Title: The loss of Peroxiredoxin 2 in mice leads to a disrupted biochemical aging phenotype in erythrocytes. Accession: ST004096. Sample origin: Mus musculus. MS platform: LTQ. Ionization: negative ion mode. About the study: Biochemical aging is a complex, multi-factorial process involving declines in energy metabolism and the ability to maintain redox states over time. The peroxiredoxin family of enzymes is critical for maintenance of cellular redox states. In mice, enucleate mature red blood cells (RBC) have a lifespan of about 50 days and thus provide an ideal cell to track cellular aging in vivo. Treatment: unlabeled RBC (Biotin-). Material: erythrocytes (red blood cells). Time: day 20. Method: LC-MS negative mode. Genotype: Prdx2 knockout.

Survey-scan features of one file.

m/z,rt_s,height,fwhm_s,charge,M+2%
270.5,324,5.3e4,2,-,-
271.3,324,4.7e4,3,-,-
430.4,324,3.1e4,3,-,-
531.4,324,1.9e4,1,-,-
305.3,324,9.6e4,3,1,-
366.8,324,7.8e4,2,1,-
269.3,324,6.9e4,3,-,-
404.4,324,3.7e4,6,-,-
653.5,324,2.1e4,3,1,-
373.2,325,2.2e4,7,-,-
287.2,325,2.1e4,2,-,-
241.3,325,9.2e5,3,1,3
481.3,325,4.3e5,1,1,10
327.3,325,4.1e5,1,1,-
830.4,325,2.1e5,8,1,-
348.6,325,3.8e4,3,-,-
343.3,325,3.0e4,3,-,-
809.4,325,2.8e4,7,-,-
520.8,325,2.3e4,3,-,-
582.4,325,2.2e4,3,-,-
570.2,325,2.2e4,1,-,-
303.3,325,1.8e6,1,1,-
558.8,325,1.4e5,3,-,-
325.0,325,1.2e5,2,-,-
606.7,325,5.3e4,2,-,-
583.8,325,4.3e4,2,1,-
401.0,325,3.1e4,2,-,-
394.2,325,2.1e4,1,-,-
581.5,325,1.8e4,2,-,-
492.9,325,1.8e4,2,-,-
561.5,325,1.7e4,8,-,-
279.3,326,4.1e6,2,1,2
339.2,326,1.6e5,2,1,15
400.1,326,3.5e4,2,-,-
439.3,326,3.0e4,2,-,-
106.8,326,7.4e4,6,-,-
330.5,326,6.2e4,2,-,-
808.4,326,5.7e4,8,-,-
321.4,326,2.1e4,2,-,-
315.2,326,1.8e4,2,-,-
357.3,326,1.7e4,2,-,-
151.1,327,2.8e4,107,-,-
267.3,327,1.6e5,2,1,-
471.3,327,2.4e4,1,-,-
337.3,327,2.0e4,2,-,-
252.6,327,1.9e4,3,-,-
329.4,327,1.8e5,1,-,-
346.4,327,8.2e4,15,-,-
400.6,327,2.5e4,2,-,-
378.4,328,2.1e4,3,-,-
291.1,328,1.7e4,3,-,-
286.5,328,1.0e6,2,1,-
285.5,328,2.8e5,2,-,-
489.3,328,1.3e5,2,1,16
522.3,328,6.9e4,2,-,-
221.3,328,5.3e4,2,1,-
305.3,328,2.6e5,2,1,7
229.3,328,4.1e4,2,-,-
300.4,328,2.4e4,3,-,-
792.6,328,2.1e4,4,-,-
255.3,329,1.5e7,2,1,2
510.9,329,1.1e6,2,1,6
446.5,329,7.1e4,14,-,-
302.1,329,6.8e4,2,-,-
468.8,329,5.5e4,2,-,-
172.3,329,5.4e4,73,-,-
381.4,329,2.9e4,3,-,-
587.2,329,2.7e4,3,1,-
402.5,329,2.3e4,3,-,-
144.1,329,2.1e4,1,-,-
690.9,329,2.0e4,2,-,-
382.4,329,1.8e4,2,-,-
456.0,329,1.8e4,3,-,-
473.4,329,1.5e6,2,1,6
534.6,329,2.2e5,2,1,12
509.4,329,7.9e4,2,-,-
106.1,329,5.3e4,2,-,-
166.2,329,3.2e4,9,-,-
375.2,329,2.0e4,3,1,-
175.1,330,2.5e4,11,-,-
158.2,330,2.0e4,5,-,-
598.0,330,1.9e4,3,1,-
423.1,330,2.0e4,3,-,-
232.3,330,1.0e5,2,1,13
513.9,330,2.5e4,2,-,-
495.3,330,2.3e4,1,-,-
718.6,330,1.9e4,8,-,-
281.3,331,8.3e6,2,1,-
563.0,331,4.0e5,2,1,9
326.9,331,2.1e5,2,1,-
121.2,331,3.2e4,19,-,-
379.2,331,2.3e4,2,-,-
627.0,331,2.1e4,2,-,-
550.6,331,2.0e4,2,-,-
632.8,331,4.5e4,2,-,-
331.3,332,5.2e5,2,1,8
269.3,332,4.9e5,1,1,3
106.4,332,5.0e4,3,-,-
620.7,332,2.7e4,4,1,-
662.8,332,1.7e4,8,-,-
351.3,332,1.7e5,3,1,-
359.3,332,3.0e4,3,-,-
717.6,332,2.9e4,6,-,-
299.3,332,2.7e4,4,-,-
302.5,332,5.1e5,1,1,-
301.5,332,1.0e5,1,-,-
246.2,332,5.2e4,2,-,-
647.7,332,2.0e4,6,-,-
179.1,332,1.7e4,66,-,-
345.3,333,2.9e5,15,-,-
759.6,333,4.6e4,8,-,-
559.6,333,4.3e4,12,-,-
517.5,333,3.4e4,8,-,-
427.1,333,1.9e4,3,-,-
307.3,333,2.3e5,2,1,-
248.2,333,1.1e5,2,1,-
646.7,333,3.7e4,7,-,-
807.4,333,3.0e4,6,-,-
328.7,333,2.6e4,3,-,-
445.4,334,1.5e5,15,-,-
403.4,334,8.2e4,16,-,-
525.3,334,2.3e4,4,-,-
406.7,334,2.0e4,3,-,-
883.6,334,2.0e4,7,-,-
205.2,335,4.4e5,2,1,3
500.2,335,1.8e5,1,1,6
339.3,335,4.0e4,2,-,-
314.6,335,2.8e4,2,-,-
560.6,335,2.8e4,9,-,-
406.5,335,2.6e4,4,-,-
106.9,335,8.4e4,3,-,-
295.3,335,3.3e4,3,1,-
447.5,335,2.5e4,8,-,-
415.3,335,1.8e4,1,-,-
394.5,336,2.3e4,3,-,-
524.3,336,7.8e4,4,-,-
113.1,336,3.1e4,47,-,-
649.7,336,2.9e4,6,-,-
379.2,336,2.9e4,4,-,-
411.0,336,2.3e4,3,-,-
475.4,336,1.7e4,3,-,-
318.6,337,2.9e7,2,1,3
637.5,337,5.9e6,2,1,5
364.2,337,6.8e5,2,1,8
634.8,337,2.3e5,2,-,-
363.2,337,2.0e5,2,-,-
604.5,337,7.8e4,2,1,-
659.7,337,4.7e4,2,1,-
740.6,337,4.2e4,2,1,-
659.0,337,2.9e4,3,-,-
402.0,337,2.7e4,2,-,-
785.6,337,2.5e4,4,-,-
764.4,337,2.4e4,3,-,-
278.4,337,2.2e4,3,-,-
191.3,337,2.0e4,2,-,-
400.8,337,2.0e4,4,-,-
723.4,337,1.9e4,4,-,-
239.1,337,1.9e4,2,-,-
861.1,337,1.8e4,2,-,-
453.6,337,1.8e4,3,-,-
317.8,337,8.2e6,2,-,-
636.6,337,2.1e6,2,-,-
316.8,337,9.5e5,2,-,-
635.5,337,9.5e5,2,-,-
315.8,337,1.2e5,2,-,-
806.4,337,5.5e4,6,-,-
664.4,337,4.9e4,2,-,-
416.4,337,4.4e4,2,1,-
553.2,337,3.0e4,3,-,-
877.5,337,2.4e4,2,1,-
137.2,337,2.2e4,2,-,-
482.3,337,2.2e4,2,-,-
442.4,337,2.0e4,2,-,-
530.8,337,1.9e4,2,-,-
500.4,338,1.9e5,2,1,-
663.5,338,3.2e4,2,-,-
532.3,338,2.6e4,3,-,-
574.2,338,2.6e4,2,-,-
794.7,338,2.2e4,2,-,-
533.0,338,1.7e4,2,1,-
602.2,338,2.7e5,1,1,-
834.5,338,1.0e5,8,-,-
600.4,338,4.1e4,2,-,-
820.2,338,3.1e4,7,1,-
858.3,338,2.9e4,3,-,-
819.6,338,2.3e4,2,-,-
886.5,338,1.7e4,5,-,-
601.3,339,1.0e5,2,-,-
469.0,339,5.2e4,3,-,-
476.4,339,3.0e4,3,1,-
876.6,339,2.1e4,7,-,-
155.2,339,1.8e4,2,-,-
283.3,339,7.9e6,2,1,2
566.9,339,5.7e5,2,-,-
328.9,339,1.7e5,2,1,-
565.9,339,7.9e4,1,-,-
184.1,339,3.9e4,50,-,-
568.9,339,3.2e4,1,-,-
620.7,339,2.5e4,22,-,-
615.1,339,2.4e4,2,1,-
469.5,339,2.1e4,2,-,-
300.5,339,1.8e4,2,-,-
134.2,339,1.9e4,16,-,-
407.4,340,1.8e4,5,-,-
835.4,340,3.1e4,3,-,-
349.4,340,2.8e4,2,1,-
406.6,340,2.3e4,3,-,-
862.2,340,1.9e4,16,-,-
373.6,340,1.7e4,4,-,-
331.3,340,1.9e5,33,-,-
856.0,340,8.6e4,10,1,-
526.3,340,2.5e4,3,1,-
359.4,340,2.5e4,2,1,-
548.3,340,1.9e4,1,-,-
309.4,341,2.6e5,2,1,-
106.3,341,4.1e4,9,-,-
860.5,341,2.0e4,3,-,-
859.5,341,1.9e4,6,-,-
282.4,341,1.8e4,18,-,-
762.8,341,1.8e4,4,-,-
786.5,342,3.3e4,8,1,-
789.6,342,2.9e4,8,-,-
496.8,342,9.4e4,2,1,-
514.5,342,4.7e4,2,1,-
453.4,342,4.4e4,2,1,19
469.2,342,3.2e4,2,1,-
496.1,342,2.3e4,3,-,-
452.7,342,1.8e4,2,-,-
842.2,342,4.3e4,10,1,-
402.3,343,2.1e4,4,-,-
229.2,343,1.9e4,8,-,-
167.2,343,1.7e4,49,-,-
406.5,343,2.6e4,16,-,-
252.5,343,1.7e4,17,-,-
219.2,344,2.2e5,3,1,3
334.6,344,3.8e4,2,-,-
355.2,344,4.1e4,2,1,29
478.3,344,3.9e4,2,1,19
855.5,344,2.7e4,4,-,-
836.4,344,2.0e4,4,-,-
862.5,344,1.9e4,2,-,-
528.4,345,6.0e4,2,1,13
618.1,345,2.5e4,2,1,-
604.2,345,1.8e4,3,-,-
452.4,345,4.1e4,2,-,-
618.8,345,2.0e4,2,-,-
860.4,345,1.7e4,3,-,-
777.1,346,5.8e4,10,1,21
198.1,346,3.4e4,56,-,-
293.3,346,2.3e4,2,-,-
594.0,346,5.8e4,2,1,-
763.1,346,4.3e4,12,-,-
580.1,346,3.4e4,2,1,-
874.6,346,5.5e4,40,-,-
834.6,346,3.3e4,12,-,-
536.5,346,3.1e4,11,1,-
773.7,346,2.2e4,11,1,-
245.3,347,2.6e4,2,-,-
443.3,347,1.9e4,2,1,-
497.9,347,2.5e4,2,1,-
574.5,347,2.1e4,3,1,-
329.5,348,1.8e4,6,-,-
329.2,348,2.9e4,4,-,-
762.6,348,2.0e4,3,-,-
810.4,348,1.7e5,8,1,19
478.3,348,1.0e5,2,1,-
135.1,348,2.6e4,49,-,-
618.0,349,6.7e4,2,-,-
604.0,349,2.7e4,2,1,-
405.5,349,2.4e4,3,-,-
710.9,349,6.0e4,2,1,10
528.4,349,3.6e4,2,-,-
766.5,349,2.5e4,13,-,-
764.2,349,2.2e4,10,1,-
748.6,349,1.7e4,9,-,-
593.9,350,1.0e5,2,1,13
580.0,350,6.0e4,2,1,14
860.0,350,2.5e4,7,-,-
564.5,350,2.0e4,3,-,-
776.8,351,4.1e4,4,-,-
106.9,351,7.6e4,10,-,-
350.6,351,6.9e4,2,1,-
349.6,351,1.9e4,2,-,-
718.6,352,2.1e4,35,-,-
519.6,352,1.7e4,2,-,-
648.7,352,4.5e4,35,-,-
436.4,352,2.6e4,2,1,-
175.1,352,1.9e4,36,-,-
858.2,352,2.1e4,6,-,-
847.5,352,2.0e4,4,-,-
861.1,353,2.3e4,9,1,-
836.5,353,1.7e4,7,-,-
311.4,354,1.8e5,2,1,-
856.4,354,6.0e4,4,1,-
556.0,354,2.6e4,2,-,-
570.0,355,3.6e4,2,1,13
859.6,355,2.4e4,6,-,-
846.4,355,2.0e4,12,-,-
885.6,355,1.2e5,6,1,-
301.2,355,1.7e4,2,-,-
337.4,356,3.5e4,2,1,-
347.4,356,3.0e4,33,-,-
860.5,356,2.3e4,5,-,-
474.0,356,6.6e4,2,1,-
790.6,357,2.7e4,23,1,-
149.2,357,2.0e4,49,-,-
460.3,357,1.9e4,2,-,-
459.5,357,1.9e4,4,-,-
186.1,357,4.1e4,48,-,-
887.6,357,3.0e4,10,-,-
473.5,357,1.8e4,5,-,-
517.5,357,4.0e4,38,-,-
367.4,357,3.4e4,4,1,-
124.1,358,6.4e4,41,-,-
717.6,358,3.6e4,35,-,-
859.3,358,2.1e4,13,-,-
403.4,358,8.1e4,38,-,-
595.9,359,4.5e4,3,1,-
582.1,359,2.6e4,2,1,-
873.0,359,2.3e4,2,-,-
406.5,359,2.2e4,18,-,-
646.7,360,4.7e4,35,-,-
106.6,360,7.3e4,9,-,-
559.6,360,5.2e4,35,-,-
480.3,360,1.1e5,2,1,7
806.4,360,5.0e4,3,1,-
759.6,360,4.6e4,39,-,-
541.6,360,4.3e4,2,-,-
569.4,360,2.8e4,2,-,-
570.0,361,1.9e5,2,1,9
556.1,361,9.4e4,2,1,-
500.1,361,4.2e4,3,1,-
540.3,361,1.9e4,2,-,-
486.0,361,1.8e4,2,1,-
106.2,361,3.9e4,3,-,-
880.0,361,2.6e4,9,-,-
858.4,361,2.5e4,8,-,-
884.8,362,2.1e4,3,-,-
861.3,362,2.1e4,11,-,-
875.6,362,3.5e4,40,-,-
404.4,362,3.4e4,39,-,-
211.1,363,1.9e4,54,-,-
762.6,363,2.4e4,11,-,-
887.0,363,2.2e4,5,-,-
858.2,364,2.6e4,5,-,-
325.4,364,2.0e4,3,-,-
844.2,364,1.8e4,15,1,-
885.2,364,3.1e4,9,-,-
596.0,365,5.4e4,2,1,-
582.1,365,3.2e4,3,1,9
870.2,365,2.6e4,17,-,-
883.5,365,2.1e4,4,-,-
831.6,365,1.7e5,21,-,-
647.7,365,2.6e4,34,-,-
345.4,366,2.9e5,38,-,-
884.0,366,4.1e4,14,-,-
396.9,366,1.7e4,2,-,-
782.4,367,1.6e5,4,1,-
879.9,367,1.8e4,4,-,-
330.6,367,1.9e4,12,-,-
506.5,367,1.7e4,11,-,-
722.5,367,1.7e4,5,1,-
346.4,368,8.0e4,38,-,-
834.5,368,6.6e4,9,1,-
784.4,368,2.5e4,4,-,-
831.0,368,2.2e4,6,-,-
164.1,368,3.4e4,57,-,-
173.1,369,5.3e4,37,-,-
760.6,369,3.0e4,40,1,-
373.2,369,2.5e4,3,-,-
146.1,369,1.7e4,36,-,-
465.4,370,1.3e5,2,1,9
518.5,370,2.1e4,37,-,-
873.6,370,7.1e4,40,-,-
526.8,370,2.6e4,2,-,-
832.5,371,2.6e5,7,1,-
183.2,371,2.2e4,50,-,-
818.2,372,6.6e4,10,1,-
857.6,372,5.5e4,5,-,-
372.7,372,1.7e4,3,-,-
876.6,373,2.6e4,7,-,-
854.4,374,1.7e5,3,1,19
858.5,374,2.4e4,9,-,-
106.6,375,6.6e4,4,-,-
820.2,375,3.0e4,7,1,20
409.4,375,1.1e5,3,1,9
166.1,375,3.7e4,50,-,-
339.4,376,2.9e4,3,1,-
165.1,376,9.1e4,49,-,-
808.5,377,3.6e4,3,1,-
106.1,377,2.0e4,3,-,-
159.1,378,3.6e4,37,1,-
145.0,378,1.4e5,10,-,-
161.1,378,1.7e4,42,-,-
228.9,381,2.9e4,7,-,-
190.3,382,2.4e4,5,-,-
163.2,382,3.7e4,52,-,-
243.2,382,2.8e4,8,-,-
103.2,382,2.0e4,46,-,-
146.1,398,2.0e4,2,-,-
